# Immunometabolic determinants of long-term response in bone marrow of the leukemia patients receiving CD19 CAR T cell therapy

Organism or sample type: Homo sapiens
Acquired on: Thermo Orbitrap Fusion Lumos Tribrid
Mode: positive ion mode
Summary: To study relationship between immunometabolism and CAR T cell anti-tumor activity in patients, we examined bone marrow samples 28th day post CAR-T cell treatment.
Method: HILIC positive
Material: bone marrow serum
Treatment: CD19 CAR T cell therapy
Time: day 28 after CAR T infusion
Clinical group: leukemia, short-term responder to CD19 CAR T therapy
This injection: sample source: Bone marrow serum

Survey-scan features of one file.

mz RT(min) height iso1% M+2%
104.9956 7.32 3.0e6 - -
433.0045 7.33 3.5e8 11 2
515.0073 7.33 1.9e8 13 3
597.0107 7.33 6.5e7 14 4
679.0133 7.33 2.7e7 19 5
761.0160 7.33 1.5e7 21 7
228.0105 7.34 3.8e6 - -
104.9923 7.35 3.0e8 2 -
269.0206 7.35 3.5e6 - -
169.9858 7.36 4.5e6 - -
333.9920 7.36 3.9e6 - -
251.9889 7.36 2.7e6 - -
415.9952 7.36 2.4e6 - -
225.0347 7.37 9.0e6 - -
285.0558 7.37 2.3e6 - -
80.1310 7.41 2.3e6 - -
338.0200 7.43 3.0e6 - -
454.0696 7.44 5.3e6 16 -
174.0138 7.44 3.5e6 - -
536.0725 7.44 2.5e6 21 -
372.0664 7.45 2.1e7 14 3
152.0707 7.46 3.2e7 9 -
350.0846 7.46 2.9e7 15 2
345.1293 7.46 2.4e7 15 2
328.1028 7.46 1.0e7 14 3
110.0600 7.46 2.3e6 7 -
167.0229 7.47 3.7e7 5 -
516.0997 7.47 2.3e6 18 -
189.0047 7.48 2.4e7 5 1
271.0077 7.48 1.5e7 7 2
333.0385 7.48 9.3e6 8 -
311.0567 7.48 6.9e6 - -
355.0202 7.48 6.7e6 9 -
351.0015 7.50 5.1e7 9 18
433.0045 7.50 3.9e7 11 -
515.0072 7.50 1.6e7 14 -
597.0106 7.51 4.3e6 19 23
126.1365 7.53 2.9e6 - -
148.0345 7.55 5.6e6 5 -
312.0408 7.55 5.5e6 8 9
353.0107 7.57 4.9e6 14 -
167.0229 7.58 2.1e7 4 -
189.0047 7.58 1.6e7 4 -
271.0077 7.58 8.9e6 6 -
333.0385 7.58 7.5e6 - -
355.0203 7.58 6.4e6 - -
311.0568 7.58 4.9e6 9 -
104.9923 7.89 9.9e6 - -
184.0944 7.93 4.0e7 6 -
134.0188 7.93 6.6e6 - -
162.1125 7.95 8.8e8 7 -
323.2176 7.95 6.3e6 17 -
163.1092 7.95 3.1e6 - -
102.0913 7.95 3.1e6 4 -
103.0390 7.95 2.5e6 - -
90.0549 7.95 2.2e7 3 -
132.0656 7.95 4.9e6 7 -
134.0188 7.97 6.9e6 4 -
162.1215 7.97 4.1e6 - -
132.0767 8.00 5.9e7 0 -
154.0587 8.00 8.8e6 5 -
176.0407 8.00 4.1e6 4 -
133.0800 8.00 2.7e6 11 -
136.0481 8.01 4.8e6 5 -
188.1030 8.01 3.6e6 7 -
104.9923 8.05 4.6e6 2 -
186.9954 8.05 3.2e6 5 -
217.1547 8.10 2.3e6 11 -
504.2647 8.11 2.4e6 24 5
164.0293 8.14 2.4e6 7 -
229.1548 8.16 6.7e6 11 1
164.0294 8.16 3.8e6 4 -
118.0611 8.16 3.5e6 3 -
203.1390 8.16 2.5e6 10 2
120.0655 8.18 6.5e6 4 -
129.0659 8.19 1.1e8 0 -
407.1648 8.19 1.4e7 17 2
83.0604 8.19 1.2e7 4 -
151.0478 8.19 1.0e7 6 -
173.0298 8.19 7.2e6 5 -
130.0690 8.19 6.0e6 8 -
465.1937 8.19 3.1e6 19 4
460.2386 8.20 5.5e6 18 5
160.1332 8.22 4.6e7 8 -
365.1052 8.24 5.8e6 13 3
104.9923 8.25 2.5e6 - -
416.2127 8.28 1.4e7 17 3
421.1680 8.28 7.2e6 16 3
217.1295 8.28 4.2e6 9 -
148.0427 8.29 2.3e6 - -
146.1176 8.32 3.8e7 7 -
372.1864 8.32 1.3e7 16 3
377.1417 8.32 1.1e7 16 3
399.1237 8.33 2.4e6 18 -
333.1157 8.39 1.3e7 14 2
328.1604 8.39 5.5e6 13 2
248.0507 8.39 3.5e6 9 -
240.0729 8.43 3.9e6 7 -
262.0548 8.43 2.8e6 8 -
453.1614 8.46 1.3e7 19 3
197.1033 8.46 9.4e6 7 -
189.1234 8.46 2.4e6 6 -
280.0920 8.46 3.3e7 9 1
101.0709 8.46 3.9e6 - -
104.1070 8.46 2.9e6 - -
147.0765 8.47 3.2e8 6 1
130.0499 8.47 2.2e8 0 1
258.1102 8.47 1.4e8 8 1
84.0444 8.47 5.0e7 4 -
131.0531 8.47 1.2e7 2 -
148.0733 8.47 2.3e6 - -
151.0477 8.49 2.4e6 - -
169.0584 8.50 2.2e7 5 1
191.0403 8.52 7.8e6 6 -
190.1187 8.52 3.6e6 6 -
359.0914 8.52 3.1e6 10 -
212.1006 8.53 5.0e6 7 -
106.0498 8.54 3.0e6 4 -
290.1600 8.58 5.1e6 13 2
133.0608 8.62 1.8e7 4 1
155.0427 8.62 4.5e6 4 -
229.1184 8.62 3.7e6 10 -
177.0247 8.62 3.7e6 4 -
365.1053 8.64 3.1e6 12 3
198.0850 8.67 4.6e7 7 1
176.1031 8.67 4.3e7 6 1
159.0765 8.67 2.5e7 7 1
373.1806 8.67 2.6e6 12 -
220.0670 8.68 4.5e6 8 -
276.1442 8.77 3.6e6 13 -
182.0813 8.78 2.4e6 8 -
153.0659 8.89 2.3e6 7 -
170.0924 8.90 1.3e8 8 -
262.1286 8.90 3.6e6 11 -
124.0869 8.91 2.3e6 - -
125.0709 8.93 4.0e6 7 -
192.0243 8.94 2.9e6 - -
274.1874 8.94 2.2e6 12 -
148.0604 8.95 4.0e7 5 1
130.0498 8.95 9.4e6 6 -
110.0712 8.95 6.2e6 - -
84.0443 8.95 5.8e6 5 -
203.1502 8.98 2.6e7 9 -
110.0712 8.98 6.7e6 - -
176.0665 9.03 2.7e6 - -
219.0976 9.03 2.3e6 - -
272.0176 9.04 5.1e6 8 35
111.0552 9.04 3.1e6 - -
156.0767 9.05 3.4e7 7 -
110.0713 9.05 7.6e6 5 -
188.1394 9.09 3.3e7 9 -
447.1067 9.11 3.5e6 19 -
388.2303 9.12 4.2e6 16 2
175.1441 9.13 6.8e6 7 -
174.1238 9.14 8.2e6 7 -
205.0819 9.14 3.2e6 8 -
187.0715 9.14 2.7e6 7 -
161.1285 9.16 2.6e7 8 1
189.1598 9.16 5.4e6 9 -
130.0863 9.16 3.1e6 6 -
276.1191 9.18 2.0e7 11 2
298.1012 9.18 3.4e6 10 -
282.0578 9.25 6.3e6 8 10
175.1190 9.26 1.3e8 7 -
197.1009 9.26 3.0e6 - -
130.0862 9.27 6.8e6 - -
130.0974 9.28 6.0e6 6 -
147.1128 9.29 7.3e7 7 -
130.0863 9.29 3.3e7 7 -
225.1235 9.29 2.8e6 13 -
84.0808 9.30 1.7e7 5 -
102.0913 9.32 3.6e6 5 -
133.0971 9.34 2.4e7 4 -
116.0706 9.34 2.3e7 5 1
84.0808 9.35 1.3e7 - -
115.0866 9.35 6.3e6 5 -
116.0706 9.37 1.4e7 - -
276.1555 9.39 2.5e6 12 -
298.0528 9.42 7.2e6 8 8
320.0347 9.42 2.2e6 8 8
156.0768 9.43 2.0e7 7 -
110.0713 9.43 4.2e6 5 -
241.0313 9.44 6.4e7 6 9
263.0132 9.44 7.9e6 6 9
370.0737 9.49 4.8e6 12 8
142.0350 9.80 1.1e7 3 12
266.0361 9.80 9.2e6 28 26
184.0456 9.80 9.1e6 10 13
284.0467 9.80 6.3e6 25 27
307.0628 9.80 5.3e6 27 23
183.0616 9.80 2.6e6 9 14
267.0478 9.80 2.5e6 - -
165.0510 9.81 4.6e7 2 15
124.0243 9.81 1.3e7 4 15
166.0517 9.81 4.5e6 13 9
158.0125 10.24 2.3e6 - -
155.9743 10.32 2.6e6 - -
199.0013 10.56 5.4e6 7 -
158.0125 10.84 2.7e6 - -
200.0231 10.95 3.8e6 - -
158.0125 10.95 3.2e6 - -
140.0019 11.04 1.7e7 4 1
181.0286 11.04 8.6e6 - -
158.0125 11.04 3.2e6 5 -
180.9786 11.04 2.9e6 - -
297.9914 11.04 2.2e6 - -
158.0125 11.13 3.1e6 - -
235.1807 11.46 6.6e6 15 -
195.1228 11.63 3.9e6 - -
252.0197 14.89 2.9e6 - -
269.0994 14.89 2.5e6 - -
264.1595 14.97 4.4e7 16 1
